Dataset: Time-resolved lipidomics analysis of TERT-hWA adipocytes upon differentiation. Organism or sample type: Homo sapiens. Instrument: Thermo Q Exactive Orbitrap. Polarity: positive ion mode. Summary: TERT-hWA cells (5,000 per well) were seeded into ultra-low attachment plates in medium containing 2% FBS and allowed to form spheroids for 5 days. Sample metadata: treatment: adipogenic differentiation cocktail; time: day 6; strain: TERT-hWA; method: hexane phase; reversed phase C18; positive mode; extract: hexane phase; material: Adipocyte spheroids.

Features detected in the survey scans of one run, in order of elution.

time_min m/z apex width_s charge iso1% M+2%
33.02 628.861 4.4e4 22 - - -
33.02 550.853 3.7e4 25 - - -
33.02 618.840 3.0e4 25 - - -
33.02 578.805 2.9e4 22 - - -
33.02 494.832 2.3e4 22 - - -
33.02 754.814 2.2e4 19 - - -
33.02 562.820 2.1e4 16 - - -
33.02 516.816 2.0e4 25 - - -
33.02 714.780 1.7e4 11 - - -
33.02 342.930 1.6e4 25 - - -
33.02 428.840 1.2e4 14 - - -
33.02 354.013 1.2e4 46 - - -
33.02 782.764 9.9e3 11 - - -
33.02 298.187 8.3e3 25 - - -
33.07 492.886 1.0e5 25 - - -
33.07 414.878 5.1e4 25 - - -
33.07 634.819 3.2e4 25 - - -
33.07 508.859 2.9e4 27 - - -
33.07 426.843 2.8e4 22 - - -
33.07 702.806 2.5e4 22 - - -
33.07 380.840 2.4e4 36 - - -
33.07 448.828 2.3e4 27 - - -
33.07 606.867 1.9e4 22 - - -
33.07 646.794 1.9e4 19 - - -
33.07 770.794 1.8e4 16 - - -
33.07 398.892 1.4e4 27 - - -
33.07 360.852 1.2e4 19 - - -
33.07 674.854 1.2e4 14 - - -
33.07 314.848 1.1e4 25 - - -
33.07 386.926 1.1e4 22 - - -
33.07 504.842 9.5e3 25 - - -
33.07 692.784 9.3e3 11 - - -
33.07 273.109 7.5e3 22 - - -
33.12 346.890 6.5e4 33 1 14 14
33.12 442.828 5.5e4 25 - - -
33.12 566.831 4.8e4 27 - - -
33.12 510.817 3.6e4 27 - - -
33.12 538.879 2.5e4 30 - - -
33.12 312.852 2.1e4 47 - - -
33.12 582.804 1.6e4 28 - - -
33.12 262.916 1.3e4 27 - - -
33.12 472.837 1.2e4 14 - - -
33.12 624.795 1.2e4 22 - - -
33.12 690.831 1.2e4 19 - - -
33.12 650.792 1.2e4 19 - - -
33.12 454.914 1.1e4 16 - - -
33.12 390.814 1.1e4 22 - - -
33.12 330.904 1.1e4 27 - - -
33.12 317.887 8.9e3 33 - - -
33.12 328.234 8.4e3 71 - - -
33.16 278.902 6.8e4 47 1 14 16
33.16 470.892 3.1e4 41 - - -
33.16 420.834 1.8e4 27 - - -
33.16 432.800 1.6e4 38 - - -
33.16 488.821 1.5e4 16 - - -
33.16 556.806 1.4e4 30 - - -
33.16 680.811 1.3e4 25 - - -
33.16 500.789 1.2e4 19 - - -
33.16 285.891 1.2e4 55 - - -
33.16 516.773 1.1e4 19 - - -
33.16 308.848 1.1e4 41 - - -
33.16 351.855 9.1e3 47 - - -
33.16 454.784 8.8e3 16 - - -
33.16 309.855 8.6e3 25 - - -
33.21 352.846 3.3e4 47 - - -
33.21 270.972 3.2e4 68 - - -
33.21 476.849 2.4e4 47 - - -
33.21 612.824 1.5e4 33 - - -
33.21 448.785 1.1e4 38 - - -
33.25 402.904 3.8e4 58 - - -
33.25 330.864 2.9e4 71 - - -
33.25 696.788 1.3e4 44 - - -
33.25 436.855 1.3e4 66 - - -
33.25 386.796 1.2e4 49 - - -
33.25 366.809 1.0e4 25 - - -
33.25 510.799 1.0e4 30 - - -
33.25 618.775 1.0e4 93 - - -
33.25 394.974 8.1e3 25 - - -
33.30 408.861 1.5e4 55 - - -
33.30 640.776 1.4e4 38 - - -
33.30 400.930 1.4e4 44 - - -
33.30 472.796 9.4e3 28 - - -
33.35 312.166 1.1e4 66 - - -
33.35 286.166 9.4e3 93 - - -
33.35 414.818 9.4e3 27 - - -
33.39 334.916 3.0e4 74 - - -
33.39 326.987 1.8e4 68 - - -
33.39 381.900 1.4e4 60 - - -
33.39 251.941 1.1e4 47 - - -
33.39 538.819 1.0e4 35 - - -
33.39 606.806 1.0e4 35 - - -
33.39 420.901 9.0e3 35 - - -
33.39 702.746 8.6e3 25 - - -
33.39 404.302 8.5e3 22 - - -
33.39 344.146 7.7e3 22 - - -
33.39 322.934 7.3e3 27 - - -
33.44 482.804 1.4e4 52 - - -
33.44 584.701 1.2e4 90 - - -
33.44 624.732 9.3e3 74 - - -
33.48 307.955 1.5e4 96 - - -
